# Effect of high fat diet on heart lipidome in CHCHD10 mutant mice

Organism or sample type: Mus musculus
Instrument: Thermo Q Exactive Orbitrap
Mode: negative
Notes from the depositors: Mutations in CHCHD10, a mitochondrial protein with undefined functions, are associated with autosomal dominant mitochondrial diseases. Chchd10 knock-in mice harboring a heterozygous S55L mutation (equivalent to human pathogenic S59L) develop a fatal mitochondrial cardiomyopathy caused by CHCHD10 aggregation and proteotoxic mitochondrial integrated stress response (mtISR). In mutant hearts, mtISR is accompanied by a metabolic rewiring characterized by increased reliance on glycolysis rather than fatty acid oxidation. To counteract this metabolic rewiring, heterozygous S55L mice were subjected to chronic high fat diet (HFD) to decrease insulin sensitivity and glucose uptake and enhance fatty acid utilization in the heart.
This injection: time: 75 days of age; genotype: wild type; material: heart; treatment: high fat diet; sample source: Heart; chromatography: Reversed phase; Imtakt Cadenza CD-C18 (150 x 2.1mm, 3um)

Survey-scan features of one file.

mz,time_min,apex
1572.1132,16.34,7.0e4
648.9543,16.34,4.4e4
732.4971,16.34,3.9e4
645.4500,16.36,3.6e5
311.1686,16.36,2.9e5
747.5102,16.36,2.6e5
721.4804,16.36,1.9e5
767.5185,16.36,1.3e5
951.5279,16.36,1.3e5
901.5373,16.36,8.3e4
1570.1150,16.36,8.2e4
1566.9640,16.36,8.0e4
326.1873,16.36,6.4e4
968.5155,16.36,5.8e4
883.5405,16.38,4.9e5
1553.1273,16.38,4.0e5
832.5436,16.38,3.3e5
799.5373,16.38,3.0e5
831.5266,16.38,2.3e5
805.5234,16.38,1.7e5
1473.0807,16.38,1.7e5
945.5112,16.38,1.4e5
221.1543,16.38,6.1e4
559.4727,16.38,5.1e4
877.5258,16.40,2.6e5
1518.1201,16.40,2.4e5
1467.1236,16.40,1.3e5
1453.0903,16.40,1.1e5
888.6460,16.40,8.5e4
690.5077,16.40,8.0e4
849.5394,16.40,6.7e4
1442.0990,16.40,5.7e4
806.5348,16.41,1.5e5
895.4962,16.41,1.1e5
312.1714,16.41,8.0e4
748.1055,16.41,7.3e4
809.5188,16.43,4.5e5
1559.0780,16.43,3.2e5
919.5051,16.43,2.7e5
860.5433,16.43,1.8e5
892.4890,16.43,1.6e5
720.4971,16.43,1.2e5
233.1542,16.43,9.3e4
299.2588,16.43,3.5e4
924.4981,16.45,3.5e5
872.4865,16.45,2.6e5
297.1525,16.45,1.2e5
634.8810,16.45,1.1e5
325.1842,16.47,3.5e5
208.6348,16.49,4.2e5
979.4522,16.49,3.3e5
231.9315,16.49,2.9e5
902.5184,16.49,2.8e5
932.5030,16.49,2.0e5
975.4564,16.49,1.4e5
850.6222,16.51,3.9e5
1572.1676,16.51,3.7e5
918.4803,16.51,3.3e5
339.1996,16.51,2.3e5
799.6284,16.51,2.3e5
208.8857,16.51,1.6e5
208.7602,16.51,1.2e5
810.5660,16.51,1.1e5
722.6141,16.53,2.9e5
265.1478,16.53,4.5e4
747.4962,16.55,4.8e5
1529.1260,16.55,4.4e5
207.6352,16.55,2.1e5
1558.1020,16.55,2.0e5
805.5375,16.55,2.0e5
673.4734,16.55,2.0e5
956.5189,16.57,4.2e5
691.0009,16.57,3.3e5
878.5310,16.57,3.1e5
880.5976,16.57,3.1e5
207.7601,16.57,4.9e4
1466.9708,16.59,2.3e5
962.5331,16.59,1.5e5
759.5176,16.61,3.5e5
206.8936,16.63,2.7e5
864.5757,16.63,2.0e5
206.7682,16.63,2.0e5
827.1983,16.63,1.8e5
869.5683,16.64,3.3e5
213.8258,16.66,2.5e5
1565.9601,16.70,3.7e5
732.4964,16.70,2.6e5
221.6408,16.72,4.0e5
969.5100,16.72,3.4e5
221.5154,16.72,2.7e5
213.1469,16.72,1.1e5
842.5468,16.76,4.3e5
884.8532,16.78,3.7e5
205.1476,16.80,2.9e5
761.9519,16.80,2.6e5
825.5056,16.80,2.1e5
231.9311,16.84,2.6e5
311.1684,16.85,3.1e5
760.5151,16.85,2.6e5
758.5131,16.87,4.2e5
1225.7759,16.87,2.1e5
208.7342,16.87,9.9e4
221.1542,16.87,8.2e4
908.5648,16.89,2.8e5
851.5225,16.89,1.9e5
877.5808,16.91,4.9e5
473.2819,16.91,1.0e5
902.5533,16.93,3.9e5
759.5173,16.93,2.7e5
801.9583,16.95,2.2e5
772.5287,16.97,4.8e5
1584.1212,16.97,4.0e5
803.1474,16.97,2.5e5
1537.0523,16.97,2.2e5
200.8934,16.97,2.1e5
854.5336,16.97,2.1e5
903.5563,16.99,2.5e5
775.5899,17.01,1.9e5
200.7680,17.01,1.1e5
747.5732,17.03,4.5e5
929.5366,17.03,3.4e5
1585.1229,17.03,3.2e5
932.5205,17.03,3.1e5
787.5329,17.03,2.8e5
699.4956,17.03,2.4e5
812.5745,17.03,8.7e4
1577.1085,17.03,8.3e4
249.9777,17.05,1.5e5
1566.9608,17.05,8.4e4
235.9256,17.05,6.0e4
846.4354,17.06,8.9e4
1595.1135,17.08,4.6e5
829.6612,17.08,2.8e5
748.4515,17.08,1.9e5
203.8557,17.08,1.2e5
904.6079,17.10,2.0e5
207.1466,17.10,1.9e5
847.5739,17.10,1.4e5
958.5337,17.12,1.7e5
829.5137,17.12,1.5e5
930.5405,17.14,1.3e5
207.3976,17.14,9.9e4
821.5503,17.16,2.2e5
912.5339,17.16,1.6e5
822.5653,17.16,1.4e5
848.5436,17.16,9.5e4
938.5368,17.16,8.4e4
953.5363,17.18,2.1e5
880.5466,17.18,1.5e5
883.4936,17.18,9.5e4
858.5237,17.20,1.9e5
964.5504,17.20,1.6e5
831.5001,17.20,1.3e5
873.5524,17.20,1.2e5
924.5001,17.20,6.8e4
840.5760,17.22,3.7e5
894.5462,17.22,1.9e5
634.8815,17.22,1.0e5
297.2434,17.22,3.8e4
688.4934,17.24,2.4e5
817.5700,17.24,1.4e5
1487.0322,17.24,1.2e5
689.5587,17.24,9.0e4
690.5609,17.24,7.7e4
772.5288,17.26,2.3e5
823.4859,17.26,2.1e5
859.5284,17.26,1.2e5
672.4697,17.26,8.3e4
801.5036,17.28,2.4e5
1497.0699,17.28,2.4e5
1529.0396,17.28,2.1e5
808.5500,17.28,1.9e5
868.4650,17.28,1.7e5
1502.0172,17.28,1.2e5
1499.0753,17.28,4.2e4
231.0872,17.28,3.8e4
904.5694,17.29,4.7e5
708.4976,17.29,2.5e5
874.4824,17.29,1.8e5
822.4740,17.29,1.4e5
696.4975,17.29,1.3e5
823.5503,17.31,2.2e5
1513.0477,17.31,1.8e5
794.5646,17.31,1.2e5
843.5523,17.33,3.1e5
1581.1103,17.33,1.8e5
925.5929,17.33,1.1e5
1597.1078,17.33,1.0e5
806.5325,17.33,7.6e4
1556.1047,17.35,4.2e5
776.5217,17.35,2.9e5
744.5631,17.35,2.6e5
1528.0381,17.35,2.4e5
1526.0271,17.35,1.6e5
213.1470,17.35,1.2e5
982.5358,17.35,1.2e5
201.6905,17.35,6.0e4
213.3976,17.35,5.1e4
299.2590,17.35,4.3e4
1523.0886,17.37,4.5e5
